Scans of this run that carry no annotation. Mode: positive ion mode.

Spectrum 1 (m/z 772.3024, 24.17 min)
69.0201,28
74.0110,21
83.1011,32
86.0871,43
97.0760,33
184.0130,1000
185.0641,259
186.0421,106
268.3361,105
294.2891,31
385.2141,24
490.0610,200
534.0291,53
728.3760,27

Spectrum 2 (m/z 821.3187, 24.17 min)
86.0620,168
87.0420,36
96.9840,42
98.0850,69
100.0320,163
109.0240,56
111.0990,65
146.9261,41
184.0101,1000
184.9510,74
264.2260,145
265.2370,289
266.2960,116
560.9120,42
639.4420,341
639.8781,78
698.5850,56
763.5300,394

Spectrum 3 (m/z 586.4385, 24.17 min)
419.2841,80
420.3231,100
474.3260,61
475.3070,500
476.3710,1000
531.4130,207
532.4420,781

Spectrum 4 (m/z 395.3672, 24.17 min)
57.0650,673
69.0161,735
71.0560,363
81.0580,558
95.0860,740
97.1121,638
109.0790,1000
111.1331,419
121.0580,445
123.0840,582
135.0730,735
145.0541,385
147.0980,730
149.1430,496
159.1520,598
161.0950,595
175.1690,378
213.1240,441

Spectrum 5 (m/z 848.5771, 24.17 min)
86.0441,119
147.0661,120
184.0710,265
267.9680,37
281.0840,20
357.3090,29
489.2190,106
571.6411,207
665.5690,1000
666.2510,38
724.6981,24
789.5341,198

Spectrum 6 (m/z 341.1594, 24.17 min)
54.9510,145
56.9490,202
71.0730,149
73.0360,884
81.0340,111
83.0520,54
85.0630,100
91.0260,817
95.1230,73
97.1150,42
99.0421,1000
103.1110,43
123.1190,51
225.0821,44
253.1370,38
285.2590,60
323.0060,79
325.0100,367

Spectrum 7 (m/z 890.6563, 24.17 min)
104.1260,40
146.8950,31
184.0180,161
203.2380,25
252.0590,64
264.3091,1000
268.1000,29
282.0781,34
284.2870,39
290.0370,30
518.6100,31
530.5630,69
532.5150,55
548.5131,312
622.4880,49
707.5940,27
710.7820,38
805.6880,42

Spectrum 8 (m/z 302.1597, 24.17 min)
54.9221,37
57.0501,69
68.9460,25
70.9050,30
83.1150,26
95.0440,41
96.9210,24
99.0730,1000
102.1390,132
123.1360,50
141.0450,45
163.0530,64
174.1090,23
202.0721,23
213.0640,165
249.1540,26
267.1071,25
284.3390,36

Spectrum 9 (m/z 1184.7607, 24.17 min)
232.0680,105
263.9880,132
265.3101,1000
282.2750,118
285.3570,191
292.1300,170
308.3101,161
390.9430,101
502.3530,121
531.6160,252
548.7621,139
549.5941,227
551.2840,169
645.6800,134
685.5750,130
713.5420,126
792.6950,138
965.3411,101

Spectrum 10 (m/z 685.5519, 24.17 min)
83.0840,52
95.0000,32
100.1091,72
110.9651,22
123.1411,32
184.0230,51
225.1871,64
359.0220,32
360.0820,100
429.1400,24
430.1090,58
474.3511,126
530.4430,192
538.6660,42
570.6180,1000
571.1411,67
586.3300,109
586.6700,103

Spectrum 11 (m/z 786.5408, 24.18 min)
86.1210,69
95.0620,38
111.0900,31
146.9060,47
184.0381,1000
185.0871,106
186.0590,70
199.0190,37
264.2250,171
265.2290,70
290.2381,20
308.2250,81
603.4810,60
727.5570,123
728.4330,24

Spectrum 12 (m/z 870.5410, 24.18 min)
81.0190,43
86.0581,542
162.9060,479
184.0400,640
184.9310,45
263.9220,58
264.2720,165
462.3791,54
518.5510,53
546.3780,50
546.8140,43
590.1411,57
601.1960,51
649.4440,49
687.5330,335
728.8840,42
791.5990,41
811.5040,1000

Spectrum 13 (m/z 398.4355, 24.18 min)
56.9310,1000
68.9751,177
71.0620,363
80.9240,260
83.0751,198
85.0651,531
97.0880,174
99.0480,152
107.0610,135
111.0741,217
113.0640,164
119.1260,211
135.0121,202
204.1751,203
326.3600,210
354.7550,232
356.8690,501
380.3720,576

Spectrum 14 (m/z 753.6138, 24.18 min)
86.0911,208
146.9790,512
184.0690,1000
185.0031,25
467.2640,36
549.5471,397
571.5290,825
695.5190,489

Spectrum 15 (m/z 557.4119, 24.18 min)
80.9970,43
95.0680,88
109.1451,53
119.0170,66
165.0810,81
265.2721,62
372.1971,41
384.3050,44
389.1430,159
403.3721,46
445.3000,1000
446.0980,57
483.3981,50
485.1711,57
501.3250,967
501.8180,88
539.3411,72
539.6760,81

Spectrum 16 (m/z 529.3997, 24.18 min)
86.1221,57
104.1131,694
184.0840,1000
258.0650,22
417.1550,21
511.3491,165

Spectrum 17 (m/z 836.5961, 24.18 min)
86.0800,68
125.0340,29
184.0670,1000
185.0720,338
186.1000,274
187.1091,56

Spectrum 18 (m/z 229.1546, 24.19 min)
54.9780,393
57.0201,239
67.0030,140
68.9151,1000
80.9740,123
87.9970,437
95.0830,251
105.0100,326
108.1221,490
109.0690,183
111.1040,170
113.9950,481
115.0340,505
145.0090,151
146.9521,178
151.1131,271
173.1130,153
211.1171,124

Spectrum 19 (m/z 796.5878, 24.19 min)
124.9750,21
184.1270,1000
185.0360,102
186.0060,30
615.5630,116
739.5620,32

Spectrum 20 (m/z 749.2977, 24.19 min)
184.0680,279
185.0250,47
272.2921,1000
566.3530,36
566.7941,20
608.5200,122
625.5911,28
690.3590,45
732.2510,222

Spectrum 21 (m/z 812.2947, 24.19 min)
71.0860,32
84.9571,30
86.0030,125
87.0471,28
146.9620,380
183.7830,29
184.0860,1000
185.0170,109
413.3050,46
523.6000,224
545.5551,263
574.1760,40
630.5540,114
669.4940,451
670.0310,33
728.5710,821
754.5460,169
755.2281,37

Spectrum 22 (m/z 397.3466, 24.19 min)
56.9420,996
69.0530,260
71.0310,366
83.0580,229
85.1210,571
97.0650,266
109.0900,397
110.1001,297
110.9680,340
113.0630,228
121.1050,249
148.9440,267
174.0761,234
175.0651,322
189.9740,239
203.2100,289
370.6620,302
380.1901,1000

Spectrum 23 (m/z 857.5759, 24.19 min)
87.0441,43
93.0230,22
146.9551,242
184.0510,688
185.1470,74
283.0710,50
514.1660,21
597.6460,22
651.7211,56
652.5960,71
671.5820,22
672.6011,121
673.6730,256
674.5471,1000
675.3420,22
797.4380,68
798.5960,442

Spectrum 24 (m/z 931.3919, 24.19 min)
142.0120,1000
142.9440,141
146.8850,120
183.9881,113
305.9150,99
308.1731,94
385.4100,112
489.9600,134
504.4341,132
513.2560,125
605.3831,106
626.7551,105
654.5970,704
672.4850,105
704.8160,92
788.5680,121
797.3230,114
913.7281,150

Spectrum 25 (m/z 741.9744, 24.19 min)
184.0170,1000
184.9411,93
240.2790,114
356.7761,84
384.6790,64
412.6620,112
426.7000,56
427.6680,125
454.8320,103
468.9580,60
469.8450,134
496.8360,267
511.8091,311
525.9680,103
538.8710,406
571.5991,339
578.9110,80
620.8931,344

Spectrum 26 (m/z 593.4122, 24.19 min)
93.1100,33
95.1001,20
135.0190,45
184.0081,22
239.1651,24
347.1860,21
355.1290,21
425.2691,22
481.2680,445
537.4050,1000

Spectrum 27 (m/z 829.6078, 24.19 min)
86.0971,96
146.9111,164
184.0961,116
185.1250,25
305.9261,26
623.5551,24
624.6600,111
645.5031,134
646.5630,1000
769.5051,22
770.4811,301
771.0010,22
829.6030,193

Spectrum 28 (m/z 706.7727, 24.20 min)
87.9081,103
183.1430,59
183.8580,1000
450.3531,20
468.3680,28
496.3481,29
523.5460,25

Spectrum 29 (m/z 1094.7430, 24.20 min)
104.0820,556
124.9311,32
181.0630,24
184.0831,1000
233.1360,27
258.0290,60
527.3611,21
600.2491,21
655.3580,26
671.3410,27
767.4540,31
1017.6371,28
1076.8080,107

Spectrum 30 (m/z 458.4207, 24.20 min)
57.0210,117
70.9550,110
101.0691,268
111.0790,562
127.1720,1000
128.9890,625
133.0670,96
147.0101,190
152.9990,160
164.9600,92
181.0640,528
199.1290,203
203.0791,548
308.1570,139
315.0250,131
346.2080,123
401.2310,116
402.2250,360

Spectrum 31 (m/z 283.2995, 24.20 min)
54.9751,117
88.0731,370
142.0531,1000

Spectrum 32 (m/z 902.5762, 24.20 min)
86.0501,275
117.1481,91
184.0270,1000
190.8280,119
265.0860,103
305.8290,419
339.0170,72
339.3230,111
395.4521,125
448.9581,77
451.3860,116
503.2931,115
601.5891,134
605.1630,119
625.6021,946
626.0900,127
691.9580,69
793.2911,80

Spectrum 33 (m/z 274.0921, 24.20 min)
55.0740,308
69.0201,285
95.0500,261
99.0270,356
121.0481,1000
122.8760,318
136.1651,351
144.1540,392
145.0611,438
148.8970,346
167.0161,504
169.0470,320
175.9751,264
196.1260,279
214.1311,340
232.1880,437
256.1441,740
257.2640,286

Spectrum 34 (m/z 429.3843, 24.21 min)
57.0360,87
71.0760,90
149.1010,75
163.0760,217
165.0811,1000
175.1610,66
177.1230,98
191.1380,114
201.0891,51
203.1301,50
204.1500,46
205.1680,161
219.1071,105
233.2020,58
303.2810,41
359.1341,56
401.4101,51
429.3900,420

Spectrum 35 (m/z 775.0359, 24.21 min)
109.0721,254
184.2330,279
315.3730,321
355.8881,240
383.7350,514
399.6840,318
425.7670,512
467.8990,564
482.8690,394
509.9310,1000
513.7781,591
514.7160,261
522.8850,343
525.8970,228
542.0480,884
578.0541,501
604.9850,554
714.9340,644

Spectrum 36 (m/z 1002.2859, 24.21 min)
149.1070,351
225.0190,256
285.1151,545
286.0560,426
286.9630,492
298.9930,638
300.0021,200
301.0110,612
355.0580,1000
356.0380,786
356.9440,994
357.3260,305
357.9351,346
359.0820,991
360.0080,421
360.9940,923
362.0381,221
373.0140,215

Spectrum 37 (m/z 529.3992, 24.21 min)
104.1001,39
184.0650,49
362.2130,41
418.2990,248
474.3400,1000

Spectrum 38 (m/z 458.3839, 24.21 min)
70.9880,115
88.0510,161
101.0180,530
102.1260,180
109.1430,278
111.0040,1000
129.0030,656
153.0740,194
164.9721,104
181.0170,608
185.1281,278
199.0890,484
203.1890,503
308.3060,923
315.1400,153
346.0221,113
402.1870,561
441.2021,105

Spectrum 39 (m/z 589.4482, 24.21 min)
70.9921,24
81.0360,51
83.0900,25
93.0590,25
95.0061,67
364.0270,21
419.2220,43
420.1480,82
421.0540,35
421.4940,32
475.4250,203
476.3290,725
477.3650,1000
531.4351,27
532.4100,291
533.3920,879
571.3340,21

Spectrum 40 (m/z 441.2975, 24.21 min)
54.9381,60
56.9480,113
68.9630,58
71.0820,76
83.1020,152
95.0840,75
99.0751,958
101.0581,639
109.0781,102
111.0121,1000
129.0370,659
147.0630,159
158.9850,199
181.0360,56
265.2390,70
315.0891,62
352.0890,360
381.3230,184

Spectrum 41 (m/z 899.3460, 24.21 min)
109.0231,72
124.8780,86
137.0771,1000
146.9390,180
166.8100,72
184.0510,246
227.0030,70
298.8111,70
332.8321,117
355.1160,148
464.4760,105
466.0610,92
550.3020,94
675.0370,69
684.0200,137
743.2980,143
775.1290,110
793.4770,72

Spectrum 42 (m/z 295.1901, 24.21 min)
56.9651,120
69.0450,21
73.0061,133
91.0350,280
95.0411,29
109.0670,23
123.1070,25
149.1080,30
165.0400,22
203.1180,21
221.0940,58
224.9830,1000
227.0070,158
231.2190,24
249.1250,31
277.1410,38

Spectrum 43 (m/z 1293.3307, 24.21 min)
97.0650,168
126.1150,108
154.0120,137
192.2480,64
294.3061,1000
489.5620,60
489.9400,837
490.3580,254
522.0641,395
534.0030,646
547.8450,77
656.7021,65
659.9410,73
660.2520,85
671.7110,94
688.1891,138
772.2380,722
772.7581,311

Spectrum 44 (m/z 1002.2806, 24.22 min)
225.0570,221
284.7170,176
285.0280,187
286.1040,217
286.9411,227
300.9390,235
301.2660,215
301.9700,182
355.0291,310
356.1581,437
356.6950,271
357.1230,1000
358.0650,544
358.9810,755
359.9550,406
360.9130,329
361.2520,333
746.4800,185

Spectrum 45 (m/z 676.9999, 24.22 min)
184.0780,237
283.1780,100
358.8790,157
386.3790,109
386.8091,781
401.9391,186
402.6780,210
429.0130,520
442.7040,119
470.9160,646
485.8900,287
486.8870,99
512.8950,573
527.9000,251
528.2761,139
554.9590,1000
567.1370,104
587.1190,175

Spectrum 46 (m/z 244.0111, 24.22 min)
54.9851,950
57.0110,38
58.0051,48
69.0390,49
72.9900,259
81.0500,44
82.9650,1000
95.0130,39
97.0220,37
111.9701,92
121.0750,40
129.8570,45
131.9350,70
157.8010,65
159.9710,260
163.0671,37
188.0080,121
216.0170,168

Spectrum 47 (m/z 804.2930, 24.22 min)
71.0470,27
146.9281,257
184.0170,424
184.9100,24
264.1901,21
313.2860,46
599.5610,164
621.0970,26
621.5540,1000
745.5350,371

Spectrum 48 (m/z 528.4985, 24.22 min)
85.0090,99
86.0490,168
97.1270,52
102.1410,1000
104.0531,250
184.0260,609
229.2130,96
257.1610,68
283.2520,57
285.1681,99
311.2030,66
313.1640,85
339.3761,143
469.2800,83
472.1790,222
472.5510,52
493.3741,277
510.5020,214

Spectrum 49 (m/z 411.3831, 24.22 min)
57.0270,585
67.0650,920
70.9840,327
74.0400,470
80.9800,316
83.1120,359
85.1130,776
95.0120,738
109.1050,636
113.0370,1000
123.0511,453
149.0910,304
187.1460,289
231.0221,296
272.0090,354
326.9950,508
369.0140,303
376.2491,819

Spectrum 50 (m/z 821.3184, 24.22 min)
70.9550,36
86.0281,91
97.0740,24
184.1210,1000
185.0170,59
265.2050,24
266.1610,25
441.0630,34
639.5580,42
640.5280,244
763.5301,35
764.5181,155

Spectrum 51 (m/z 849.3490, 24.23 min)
86.0770,39
87.0761,1000
184.0440,152
185.1060,28
547.0690,333
571.6190,27
572.5190,50
589.4891,50
666.6050,237
790.3860,53

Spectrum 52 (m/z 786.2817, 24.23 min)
81.1141,48
85.1200,28
86.0470,65
95.0630,54
96.9780,29
109.1030,31
184.0110,1000
185.0530,114
186.0681,75
187.0810,28
198.9241,37
211.1650,29
264.2671,348
265.1960,190
290.2450,27
308.3160,95
603.5660,39
727.4210,44

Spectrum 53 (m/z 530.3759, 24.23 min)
104.0871,58
184.1160,68
362.1931,39
418.3280,226
474.3660,1000

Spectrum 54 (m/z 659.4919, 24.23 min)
68.9790,41
95.0001,34
111.0180,38
133.1221,32
184.0040,53
409.6570,35
418.2910,134
427.2940,32
474.3490,938
474.9700,33
496.5421,53
530.3260,1000
530.8210,87
531.5480,31
586.4451,848
586.9250,93
599.2760,43
641.5051,53

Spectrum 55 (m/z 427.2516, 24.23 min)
57.0550,91
71.0950,143
81.1011,33
139.1400,297
149.1001,32
157.1660,24
167.0930,26
185.1310,305
203.0630,1000
203.8710,23

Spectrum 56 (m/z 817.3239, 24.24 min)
86.1050,62
125.0400,22
184.0591,1000
185.0441,143
284.2841,120
296.3590,98
634.5311,30
758.4510,20

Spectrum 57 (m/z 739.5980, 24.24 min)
86.1151,39
184.1010,1000
185.0990,189
186.0780,23
569.5660,28
600.6021,102

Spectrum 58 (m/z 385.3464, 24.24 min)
73.0431,161
81.1121,79
91.0411,164
95.0590,90
99.0090,218
109.0171,84
111.0470,79
123.1280,96
149.0070,230
159.0070,93
166.9550,153
221.1420,401
225.0220,1000
227.0350,208
239.0811,381
295.2021,122
299.0340,228
367.3680,301

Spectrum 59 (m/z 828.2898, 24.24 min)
80.9920,34
86.0910,83
124.0650,81
146.9250,135
184.0831,181
185.0970,32
277.2661,23
305.9640,21
513.2500,26
555.9990,71
556.8441,52
557.2391,37
585.9691,25
623.5891,111
645.0380,25
645.4950,1000
769.5220,335

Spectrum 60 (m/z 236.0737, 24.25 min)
55.9900,102
56.9250,370
57.9561,92
76.9721,115
95.0360,377
104.0810,143
105.0720,42
109.1280,24
124.0230,40
133.1730,90
140.9610,463
158.9050,22
162.0391,31
171.0441,42
179.0610,58
180.1591,276
190.0841,27
219.0291,1000

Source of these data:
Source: Homo sapiens
MS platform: Orbitrap Eclipse
Material: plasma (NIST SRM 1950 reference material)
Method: MS/MS in quadrupole linear ion trap
Dataset: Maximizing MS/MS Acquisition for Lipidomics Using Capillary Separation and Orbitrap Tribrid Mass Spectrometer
